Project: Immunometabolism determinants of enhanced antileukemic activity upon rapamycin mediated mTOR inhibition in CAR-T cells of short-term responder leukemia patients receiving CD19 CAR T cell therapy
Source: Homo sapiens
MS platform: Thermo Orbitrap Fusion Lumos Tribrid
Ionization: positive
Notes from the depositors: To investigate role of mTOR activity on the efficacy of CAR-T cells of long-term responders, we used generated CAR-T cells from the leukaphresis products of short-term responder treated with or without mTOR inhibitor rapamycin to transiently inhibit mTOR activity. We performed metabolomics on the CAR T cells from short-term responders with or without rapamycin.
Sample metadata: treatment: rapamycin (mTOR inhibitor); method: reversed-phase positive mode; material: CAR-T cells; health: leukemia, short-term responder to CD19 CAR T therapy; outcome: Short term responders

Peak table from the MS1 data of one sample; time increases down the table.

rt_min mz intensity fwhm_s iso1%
16.73 425.2148 2.8e6 39 -
16.74 443.2252 3.5e6 39 29
16.74 121.1012 2.7e6 162 -
16.75 123.0804 1.2e7 7 -
16.75 343.1729 3.4e6 33 -
16.75 499.2512 2.4e6 23 -
16.75 934.6390 2.3e6 5 53
16.77 455.2252 2.6e6 38 -
16.77 355.1730 2.3e6 38 -
16.78 387.1990 3.4e6 43 19
16.78 397.1833 3.3e6 36 -
16.78 381.1884 3.3e6 40 20
16.78 351.1779 2.6e6 35 -
16.79 385.1832 4.6e6 39 -
16.82 776.2320 2.3e7 13 77
16.82 295.1521 3.4e6 42 -
16.82 325.1625 3.0e6 40 -
16.82 138.0913 3.3e7 27 9
16.82 123.0804 9.4e6 8 -
16.85 124.0869 2.3e7 2 -
16.86 152.0706 1.1e7 15 10
16.86 112.0179 5.5e6 3 -
16.87 783.5722 4.7e6 28 26
16.87 100.5099 4.3e6 3 -
16.89 124.0869 2.5e7 2 -
16.89 118.0862 3.9e6 9 -
16.90 782.5687 8.8e6 34 -
16.90 806.5686 3.6e6 34 51
16.93 184.9856 2.0e7 9 5
16.93 140.9957 4.0e6 8 -
16.93 151.0352 3.2e6 6 15
16.93 291.8899 2.6e6 6 -
16.93 293.8854 2.3e6 5 -
16.94 111.0202 4.2e7 10 -
16.94 139.9879 2.7e7 10 4
16.94 112.0179 1.7e7 11 -
16.94 100.5099 1.1e7 9 -
16.94 111.5218 3.7e6 11 -
16.94 113.0167 2.6e6 8 -
16.94 143.9589 2.3e6 9 -
16.94 123.0403 2.3e6 9 -
16.95 102.0338 5.6e6 2 -
16.98 125.9862 5.8e6 8 -
16.98 273.9170 2.4e6 7 -
16.99 167.0128 5.8e6 10 7
17.01 123.0804 4.6e6 5 -
17.08 369.3515 3.0e6 13 -
17.13 112.0179 4.2e6 7 -
17.14 123.0804 3.5e6 5 -
17.30 122.0964 1.0e7 8 -
17.30 111.0202 5.4e6 10 -
17.39 113.9636 2.5e6 4 -
17.40 158.9613 5.2e6 7 -
17.48 158.9613 7.8e6 5 -
17.48 113.9637 3.0e6 6 -
17.59 158.9613 1.3e7 6 -
17.68 158.9613 1.6e7 6 -
17.70 128.9507 2.5e6 6 -
17.72 154.9903 3.0e6 92 -
17.75 158.9613 1.8e7 5 -
17.75 122.0964 6.0e6 23 -
17.75 128.9507 2.7e6 3 -
17.83 144.9822 5.0e6 55 -
17.83 128.9507 3.1e6 3 -
17.83 146.9804 2.3e6 55 -
17.87 158.9613 2.1e7 7 -
18.01 158.9613 2.2e7 7 -
18.01 128.9508 3.1e6 13 -
18.05 128.9507 3.2e6 2 -
18.10 158.9614 2.5e7 6 -
18.21 158.9614 2.6e7 6 -
18.21 137.9875 2.6e6 98 -
18.25 158.9613 2.5e7 2 -
18.26 169.9773 5.1e6 103 -
18.31 122.0964 3.2e6 16 -
18.32 199.9879 3.1e6 100 -
18.38 128.9508 3.8e6 38 3
18.40 158.9614 2.6e7 11 -
18.62 158.9614 2.6e7 23 -
18.82 128.9508 3.2e6 11 -
18.87 144.9822 2.7e6 4 -
18.92 128.9508 3.0e6 6 -
18.92 154.9903 2.3e6 33 -
18.97 144.9822 3.1e6 9 -
19.09 128.9508 2.8e6 5 -
19.15 128.9508 2.6e6 9 -
19.36 128.9508 2.4e6 7 -
19.48 128.9508 2.4e6 26 -
19.51 139.9822 3.4e6 56 -
19.51 141.9586 2.3e6 131 -
19.74 139.9822 3.4e6 5 -
19.89 139.9822 3.7e6 9 -
